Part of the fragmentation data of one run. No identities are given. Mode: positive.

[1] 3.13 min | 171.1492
mz = 171.149,148.018,144.966,130.008,126.956,120.024,97.008,89.072,88.953,83.086,72.045,69.071,55.055,53.940
rel. int. = 100,7,3,3,4,2,7,63,3,15,55,3,10,3

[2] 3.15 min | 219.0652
mz = 219.065,203.143,203.036,189.055,176.046,161.060,159.969,149.023,139.039,133.064,121.029,113.964,81.034,53.039
rel. int. = 100,2,1,28,1,6,1,1,4,1,15,1,4,1

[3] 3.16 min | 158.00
mz = 158.004,148.019,139.018,130.008,125.003,121.008,111.024,106.993,102.092,97.008,78.998,60.987
rel. int. = 3,3,3,1,100,1,1,29,1,49,15,1

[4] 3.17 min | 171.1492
mz = 171.149,148.019,144.966,126.956,120.024,111.081,97.008,93.071,89.072,88.953,83.086,72.045,69.071,55.055
rel. int. = 100,7,3,6,3,3,7,6,65,3,17,60,4,11

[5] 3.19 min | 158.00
mz = 158.003,148.019,139.018,130.008,125.003,121.008,111.024,106.992,102.092,97.008,78.998,60.987
rel. int. = 3,3,4,2,100,2,1,29,2,49,15,1

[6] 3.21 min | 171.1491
mz = 171.149,148.018,144.966,130.008,126.956,97.008,94.061,89.072,88.953,83.086,72.045,69.071,55.055,53.940
rel. int. = 100,7,4,3,5,5,3,64,3,18,54,7,11,2

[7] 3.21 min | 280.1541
mz = 262.144,244.133,206.081,192.066,150.027,149.024,142.050,140.035,139.112,133.102,124.040,121.102,112.040,55.019
rel. int. = 21,20,12,10,10,10,11,26,22,6,100,14,7,8

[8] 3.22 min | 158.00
mz = 158.003,148.019,139.018,130.008,125.003,121.008,120.024,111.024,106.992,102.092,97.008,78.998,60.987
rel. int. = 2,2,5,2,100,1,1,2,28,2,49,14,1

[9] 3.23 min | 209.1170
mz = 209.116,203.939,159.080,131.086,124.089,123.081,119.049,117.070,109.065,97.029,93.070,91.055,85.065,79.055
rel. int. = 28,40,28,100,38,20,15,15,71,16,26,53,32,16

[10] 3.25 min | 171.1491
mz = 171.149,148.019,147.964,144.966,130.008,126.956,120.024,97.008,89.072,88.953,83.086,72.045,69.071,55.055
rel. int. = 100,7,3,3,3,5,3,5,58,3,16,52,4,11

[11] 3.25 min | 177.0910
mz = 177.091,159.081,149.024,144.057,141.070,135.044,133.102,131.086,129.070,117.070,116.062,105.070,93.071,91.055
rel. int. = 15,31,12,8,8,9,6,100,6,6,8,17,10,51

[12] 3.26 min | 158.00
mz = 158.003,148.019,139.018,130.008,125.003,121.008,120.024,111.024,106.992,102.092,97.008,78.998,60.987,57.071
rel. int. = 3,3,4,1,100,1,1,1,27,6,49,15,1,2

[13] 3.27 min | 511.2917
mz = 511.292,437.327,408.151,346.213,265.154,247.145,219.150,171.150,166.086,121.139,120.081,72.082,55.055,53.975
rel. int. = 84,1,2,12,19,25,42,3,6,2,100,80,2,1

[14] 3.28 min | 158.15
mz = 148.019,139.018,130.008,125.003,120.024,116.107,111.024,106.992,102.092,97.008,78.998,60.987,57.071
rel. int. = 3,4,2,100,1,1,1,29,30,49,14,1,10

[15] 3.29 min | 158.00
mz = 158.003,148.019,139.018,130.008,125.003,121.008,111.024,106.992,102.092,97.008,78.998,60.987,57.071
rel. int. = 2,3,5,1,100,1,1,29,33,51,15,1,11

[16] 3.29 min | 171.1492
mz = 171.149,148.019,144.966,130.008,126.956,121.950,97.008,89.072,88.953,83.086,72.045,69.071,55.055,53.940
rel. int. = 100,7,6,4,5,3,7,61,2,15,59,4,9,3

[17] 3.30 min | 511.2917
mz = 511.293,396.874,346.214,265.155,247.144,243.298,219.150,120.081,72.082,67.023,67.020,55.055
rel. int. = 99,4,19,28,31,4,43,100,98,9,5,6

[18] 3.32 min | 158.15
mz = 148.019,139.018,130.008,125.003,121.008,111.024,106.992,102.092,97.008,95.050,78.998,60.988,57.071
rel. int. = 3,4,2,100,1,1,27,18,51,2,15,1,6

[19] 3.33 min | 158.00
mz = 158.003,148.019,139.018,130.008,125.003,121.008,120.024,111.024,106.992,102.092,97.008,95.050,78.998,57.071
rel. int. = 3,3,4,2,100,1,1,1,30,12,51,2,16,4

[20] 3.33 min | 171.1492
mz = 171.149,148.018,147.964,144.966,130.008,126.956,120.024,97.008,89.072,83.086,72.045,69.071,55.055,53.940
rel. int. = 100,6,1,4,3,4,2,4,53,13,51,5,9,2

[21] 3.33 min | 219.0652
mz = 219.066,189.055,176.047,161.060,149.024,141.001,139.039,133.065,121.029,95.050,81.034,65.962,65.039,53.039
rel. int. = 100,30,1,8,2,1,3,2,17,2,5,4,1,1

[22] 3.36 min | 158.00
mz = 158.003,148.019,139.018,130.008,125.003,120.024,111.024,106.992,102.092,97.008,78.998,60.988,57.071
rel. int. = 3,3,4,1,100,1,1,27,9,50,14,1,3

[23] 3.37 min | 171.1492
mz = 171.149,148.019,144.966,126.956,121.950,120.024,97.008,89.072,83.086,72.045,69.071,67.023,55.055,53.940
rel. int. = 100,9,4,5,2,3,5,61,16,58,3,2,10,3

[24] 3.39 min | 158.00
mz = 158.003,148.019,139.018,130.008,125.003,121.008,120.024,111.024,106.992,102.092,97.008,78.998,60.987,57.071
rel. int. = 2,3,4,1,100,1,1,1,29,6,49,15,1,2

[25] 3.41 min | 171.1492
mz = 171.149,148.018,144.966,126.956,120.024,97.008,89.072,88.953,83.086,72.045,69.071,67.023,55.055,53.940
rel. int. = 100,8,4,4,3,6,57,2,14,60,4,2,11,4

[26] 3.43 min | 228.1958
mz = 228.198,193.159,175.148,163.941,133.102,119.086,109.102,97.102,95.086,83.086,81.071,69.071,67.055,55.055
rel. int. = 24,38,84,26,26,20,57,30,100,44,50,26,60,28

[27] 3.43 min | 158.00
mz = 158.003,148.019,139.018,130.008,125.003,121.008,111.024,106.993,102.092,97.008,78.998,60.987,57.071
rel. int. = 3,3,4,1,100,2,1,28,5,49,16,1,2

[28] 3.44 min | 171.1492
mz = 171.149,148.018,144.966,130.008,126.956,120.024,97.008,89.072,88.953,83.086,72.045,69.071,55.055,53.940
rel. int. = 100,6,4,3,4,3,5,63,3,18,60,5,11,3

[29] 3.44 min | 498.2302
mz = 498.231,481.201,480.215,463.189,445.175,360.164,299.033,298.051,283.038,208.007,196.007,180.011,144.011,112.022
rel. int. = 100,15,49,24,5,20,13,8,6,5,22,53,23,8

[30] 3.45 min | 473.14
mz = 473.145,429.119,385.092,359.078,343.081,341.066,193.050,175.039,149.024,147.044,139.039,121.029,103.907,65.039
rel. int. = 100,27,27,8,1,10,30,5,81,1,3,9,1,5

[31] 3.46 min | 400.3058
mz = 400.306,132.102,86.097,55.055
rel. int. = 72,65,100,4

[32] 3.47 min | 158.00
mz = 158.003,148.019,139.018,130.008,125.003,121.008,120.024,111.024,106.993,102.092,97.008,78.998,60.987,57.071
rel. int. = 2,3,4,1,100,1,1,1,28,3,49,17,1,1

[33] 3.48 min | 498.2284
mz = 498.231,481.201,480.217,463.194,360.165,342.156,299.034,283.040,208.006,196.006,189.034,180.011,144.012,112.022
rel. int. = 100,22,57,41,22,8,30,11,9,38,6,62,27,7

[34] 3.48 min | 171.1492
mz = 171.149,148.019,147.964,144.966,130.008,126.956,120.024,97.008,89.072,88.953,83.086,72.045,69.071,55.055
rel. int. = 100,8,2,4,5,5,3,5,64,3,14,58,6,11

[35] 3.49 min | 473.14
mz = 473.145,429.118,405.263,385.092,359.077,342.096,341.067,193.050,175.040,149.024,114.140,107.114,91.054,56.975
rel. int. = 100,30,3,27,6,2,6,27,4,95,3,3,3,3

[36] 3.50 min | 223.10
mz = 209.012,207.032,192.982,191.001,177.055,169.035,149.024,121.029,91.058,73.048
rel. int. = 23,10,1,1,32,1,100,5,8,7

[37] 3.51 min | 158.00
mz = 158.003,148.019,139.018,130.008,125.003,121.008,120.024,111.024,106.992,102.092,97.008,78.998,60.988,57.071
rel. int. = 2,4,4,2,100,2,1,1,27,3,51,14,1,1

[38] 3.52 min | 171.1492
mz = 171.149,153.128,148.019,144.966,130.008,126.956,120.024,97.009,89.072,83.086,72.045,69.071,55.055,53.940
rel. int. = 100,3,7,4,3,4,2,5,59,16,54,6,10,3

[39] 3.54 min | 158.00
mz = 158.003,148.019,139.018,130.008,125.003,121.008,120.024,111.024,106.992,102.092,97.008,78.998,60.987,57.071
rel. int. = 3,4,5,2,100,1,1,2,29,3,52,16,1,1

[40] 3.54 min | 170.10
mz = 170.097,160.977,146.980,146.962,128.971,128.951,114.972,105.956,93.058,92.050,88.969,87.945,70.958,55.935
rel. int. = 100,1,8,46,3,56,3,1,21,9,7,1,3,12

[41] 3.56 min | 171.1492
mz = 171.149,148.019,144.966,130.008,129.953,126.955,97.008,89.072,88.953,83.086,72.045,69.071,55.055,53.940
rel. int. = 100,7,4,3,2,5,8,61,3,15,61,6,12,3

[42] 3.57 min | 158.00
mz = 158.003,148.019,139.018,130.008,125.003,121.008,120.024,106.992,102.092,97.008,78.998,60.987
rel. int. = 2,3,4,1,100,1,1,29,3,51,16,1

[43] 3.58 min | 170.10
mz = 170.097,146.980,146.962,128.971,128.951,123.966,114.972,113.964,93.058,92.050,88.969,87.945,70.959,55.935
rel. int. = 100,8,47,3,52,1,3,1,21,14,8,2,3,11

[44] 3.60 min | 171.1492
mz = 171.149,148.019,130.008,129.953,126.956,121.950,97.008,89.072,88.953,83.086,72.045,69.071,55.055,53.940
rel. int. = 100,6,3,3,4,2,6,62,2,16,54,3,12,2

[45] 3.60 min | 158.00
mz = 158.003,148.018,139.018,130.008,125.003,120.024,111.024,106.993,102.092,97.008,78.998,60.987
rel. int. = 3,3,4,2,100,1,1,29,2,49,15,1

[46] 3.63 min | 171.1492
mz = 171.150,148.019,147.965,144.966,130.008,129.952,126.956,97.008,89.072,88.953,83.086,72.045,69.071,55.055
rel. int. = 100,7,1,4,3,1,4,6,59,2,15,59,5,10

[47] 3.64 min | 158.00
mz = 158.003,148.019,139.018,130.008,125.003,121.008,120.024,111.024,106.993,102.092,97.008,78.998
rel. int. = 3,4,4,1,100,1,1,1,28,2,50,15

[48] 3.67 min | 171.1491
mz = 171.149,148.019,144.966,130.008,126.956,120.024,97.008,94.061,89.072,83.086,72.045,69.071,55.055,53.940
rel. int. = 100,7,3,3,3,3,6,1,57,14,52,4,7,1

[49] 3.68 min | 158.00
mz = 158.003,148.019,139.018,130.008,125.003,121.008,120.024,111.024,106.993,102.092,97.008,78.998,60.988
rel. int. = 3,3,4,1,100,1,1,1,28,2,49,14,1

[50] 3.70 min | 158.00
mz = 158.003,148.019,139.018,130.008,125.003,121.008,120.024,111.024,106.992,102.092,97.008,78.998,60.987,57.071
rel. int. = 2,3,4,1,100,1,1,2,28,2,48,14,1,1

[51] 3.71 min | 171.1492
mz = 171.149,148.019,147.963,144.966,135.117,130.008,126.956,120.024,97.008,89.072,83.086,72.045,69.071,55.055
rel. int. = 100,7,3,3,1,3,3,2,5,59,15,54,3,9

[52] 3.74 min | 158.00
mz = 158.003,148.019,139.018,130.008,125.003,121.008,120.024,111.024,106.992,102.092,97.008,78.998,65.892,60.987
rel. int. = 3,3,4,1,100,2,1,1,25,2,46,14,1,1

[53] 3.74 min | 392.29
mz = 303.802,280.163,201.013,168.038,167.034,150.027,149.024,145.972,113.132,72.090,71.086,67.995,58.074,57.071
rel. int. = 1,3,1,5,15,48,100,1,1,6,17,1,2,11

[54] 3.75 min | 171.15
mz = 171.149,148.019,147.964,144.966,130.008,126.956,120.023,107.086,97.008,89.072,83.086,72.045,69.071,55.055
rel. int. = 100,7,1,2,3,4,1,1,7,57,13,57,3,10

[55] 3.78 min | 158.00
mz = 158.003,148.019,139.018,130.008,125.003,121.008,120.024,111.024,106.993,102.092,97.008,78.998
rel. int. = 2,3,4,1,100,1,1,2,27,3,47,15

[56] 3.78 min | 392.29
mz = 299.275,280.163,246.932,168.038,167.034,150.027,149.024,121.029,119.041,113.133,72.090,71.086,58.074,57.071
rel. int. = 1,3,1,7,14,51,100,2,1,2,6,20,3,13

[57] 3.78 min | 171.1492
mz = 171.149,148.019,144.966,130.008,126.956,120.024,97.008,89.072,88.953,83.086,72.045,69.071,55.055,53.940
rel. int. = 100,8,3,3,5,3,5,58,1,14,55,3,10,3

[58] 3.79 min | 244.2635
mz = 244.264,220.908,208.962,119.022,85.102,72.927,71.086,65.959,62.061,57.071
rel. int. = 100,1,1,1,5,1,8,5,13,13

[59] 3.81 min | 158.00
mz = 158.003,148.019,139.018,130.008,125.003,121.008,120.024,111.024,106.992,102.092,97.008,78.998,60.987
rel. int. = 3,4,5,1,100,1,1,2,28,2,47,14,1

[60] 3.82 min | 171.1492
mz = 171.149,148.019,144.966,135.117,130.008,126.956,120.024,97.008,89.072,83.086,72.045,69.071,65.888,55.055
rel. int. = 100,7,3,3,3,4,3,4,61,15,59,8,6,9

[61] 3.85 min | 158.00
mz = 158.003,148.019,139.018,130.008,125.003,121.008,120.024,111.024,106.992,102.092,97.008,78.998,60.987
rel. int. = 2,3,4,1,100,1,1,2,27,3,48,14,2

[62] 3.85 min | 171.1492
mz = 171.149,148.019,144.966,130.008,126.956,120.024,97.008,89.072,88.953,83.086,72.045,69.071,55.055,53.940
rel. int. = 100,7,3,3,3,3,6,60,3,14,52,5,10,3

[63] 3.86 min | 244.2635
mz = 244.264,85.102,71.086,62.061,57.071
rel. int. = 100,3,7,12,10

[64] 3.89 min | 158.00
mz = 158.003,148.019,139.018,130.008,125.003,121.008,120.024,111.024,106.992,102.092,97.008,78.998,60.987,57.071
rel. int. = 3,3,4,2,100,2,1,1,30,2,48,14,1,1

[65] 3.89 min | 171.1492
mz = 171.149,148.019,144.966,130.008,129.952,126.955,120.024,97.008,89.072,83.086,72.045,69.071,55.055,53.940
rel. int. = 100,7,4,3,1,4,3,6,62,14,59,6,9,2

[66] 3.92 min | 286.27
mz = 268.264,138.087,104.071,100.076,86.061,85.102,75.939,71.086,68.050,58.066,57.071,56.050
rel. int. = 100,2,2,7,28,2,1,6,1,5,11,1

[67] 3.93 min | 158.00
mz = 158.003,148.019,139.018,130.008,125.003,121.008,120.024,111.024,106.993,102.092,97.008,78.998,60.987,57.071
rel. int. = 3,3,4,1,100,2,2,1,25,2,52,15,1,1

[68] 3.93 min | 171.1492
mz = 171.149,148.019,144.966,130.008,126.956,120.024,97.008,93.058,89.072,88.953,83.086,72.045,69.071,55.055
rel. int. = 100,7,3,3,3,2,4,1,59,2,14,51,4,11

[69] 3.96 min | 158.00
mz = 158.003,148.018,139.018,130.008,125.003,121.008,120.024,111.024,106.992,102.092,97.008,78.998,60.987,57.071
rel. int. = 2,4,4,1,100,1,1,2,28,2,50,15,2,1

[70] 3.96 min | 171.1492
mz = 171.149,148.018,147.964,144.966,130.008,126.955,97.008,93.058,89.072,88.953,83.086,72.045,69.071,55.055
rel. int. = 100,7,3,3,3,4,7,2,60,3,13,55,6,9

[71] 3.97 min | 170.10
mz = 170.097,153.071,146.980,146.962,128.971,128.951,123.966,114.972,93.058,92.050,88.969,70.959,65.039,55.935
rel. int. = 100,1,4,19,1,24,1,2,22,13,3,2,1,5

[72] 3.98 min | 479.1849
mz = 479.185,461.175,358.146,340.137,315.029,264.032,223.017,212.001,168.012,144.012,126.001,83.086,69.071,57.071
rel. int. = 100,23,24,6,4,11,4,33,14,61,17,9,18,4

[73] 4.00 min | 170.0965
mz = 170.097,160.977,153.070,146.980,146.962,128.951,93.058,92.050,88.969,65.039,55.935
rel. int. = 100,1,1,2,14,15,20,13,2,1,3

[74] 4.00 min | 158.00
mz = 158.003,148.019,139.018,130.008,125.003,121.008,120.024,111.024,106.993,102.092,97.008,78.998,60.987,57.071
rel. int. = 3,4,4,2,100,1,1,1,27,3,49,15,1,1

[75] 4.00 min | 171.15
mz = 171.149,148.019,144.966,126.956,97.008,94.061,93.058,92.050,89.072,88.953,83.086,72.045,69.071,55.055
rel. int. = 100,6,3,3,6,5,3,3,56,2,14,55,4,9

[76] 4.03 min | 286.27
mz = 268.264,100.076,86.061,72.081,71.086,70.066,67.093,58.066,57.071
rel. int. = 100,16,12,1,2,3,2,4,6

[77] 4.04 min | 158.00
mz = 158.003,148.019,139.018,130.008,125.003,121.008,120.024,111.024,106.992,102.092,97.008,78.998
rel. int. = 3,3,4,2,100,2,1,1,29,3,49,15

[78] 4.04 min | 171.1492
mz = 171.149,148.019,144.966,130.008,126.956,97.008,94.061,89.072,88.953,83.086,72.045,69.071,55.055,53.940
rel. int. = 100,6,3,4,4,6,3,63,3,17,57,4,10,2

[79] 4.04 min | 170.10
mz = 170.097,153.070,146.980,146.962,128.951,114.972,113.964,105.955,93.058,92.050,88.969,70.959,65.039,55.935
rel. int. = 100,1,3,23,24,1,1,1,20,13,3,1,1,5

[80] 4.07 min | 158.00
mz = 158.003,148.019,139.018,130.008,125.003,121.008,120.024,111.024,106.993,102.092,97.008,78.998,60.988
rel. int. = 2,4,4,1,100,2,2,1,30,3,50,14,1

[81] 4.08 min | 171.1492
mz = 171.149,148.019,144.966,130.008,126.956,120.024,97.008,93.058,89.072,88.953,83.086,72.045,69.071,55.055
rel. int. = 100,6,3,3,3,3,5,2,54,2,14,54,3,9

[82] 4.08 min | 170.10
mz = 170.097,153.070,146.962,128.951,114.972,105.955,93.058,92.050,88.969,72.938,70.959,55.935
rel. int. = 100,2,25,29,1,1,20,12,3,1,1,4

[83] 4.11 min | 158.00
mz = 158.003,148.019,139.018,130.008,125.003,121.008,120.024,111.024,106.992,102.092,97.008,78.998,60.987,57.071
rel. int. = 2,3,4,2,100,1,1,1,28,2,50,15,2,1

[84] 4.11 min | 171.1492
mz = 171.149,148.019,144.966,130.008,126.955,97.008,93.058,89.072,88.953,83.086,78.998,72.045,69.071,55.055
rel. int. = 100,8,3,2,2,5,3,57,1,15,1,58,3,10

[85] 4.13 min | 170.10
mz = 170.097,153.069,148.977,146.980,146.962,128.951,114.972,93.058,92.050,88.969,87.945,70.959,65.039,55.935
rel. int. = 100,1,1,4,28,31,2,19,12,5,1,2,2,7

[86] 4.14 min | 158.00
mz = 158.003,148.019,139.018,130.008,125.003,121.008,111.024,106.993,102.092,97.008,78.998,60.987,57.071
rel. int. = 3,4,5,2,100,1,2,28,3,49,15,2,1

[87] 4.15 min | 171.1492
mz = 171.149,148.019,144.966,130.008,126.956,120.024,97.008,94.061,89.072,88.953,83.086,72.045,69.071,55.055
rel. int. = 100,6,3,2,4,3,6,3,60,3,13,55,4,9

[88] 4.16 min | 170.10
mz = 170.097,153.069,146.980,146.962,128.971,128.951,114.972,113.964,106.980,93.058,92.050,88.969,70.959,55.935
rel. int. = 100,1,5,30,1,31,2,1,1,21,13,4,2,6

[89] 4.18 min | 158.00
mz = 158.003,148.019,139.018,130.008,125.003,121.008,120.024,111.024,106.992,102.092,97.008,78.998,60.987,57.071
rel. int. = 3,3,4,2,100,1,1,1,29,3,49,15,1,1

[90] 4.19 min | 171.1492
mz = 171.149,148.019,144.966,130.008,126.956,97.008,93.058,89.072,88.953,83.086,72.045,69.071,55.055,53.940
rel. int. = 100,6,3,2,2,4,2,60,2,15,57,2,11,1

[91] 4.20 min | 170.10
mz = 170.097,160.977,146.980,146.962,128.971,128.951,114.972,111.985,93.058,92.050,88.969,70.959,65.039,55.935
rel. int. = 100,1,4,30,1,34,1,1,23,13,5,1,1,8

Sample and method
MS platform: Q Exactive Plus
Preparation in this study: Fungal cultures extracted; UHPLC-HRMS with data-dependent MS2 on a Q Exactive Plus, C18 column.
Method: UHPLC-HRMS ddMS2 C18 Q Exactive Plus
Run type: medium control
Data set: environmental fungi dataset 01
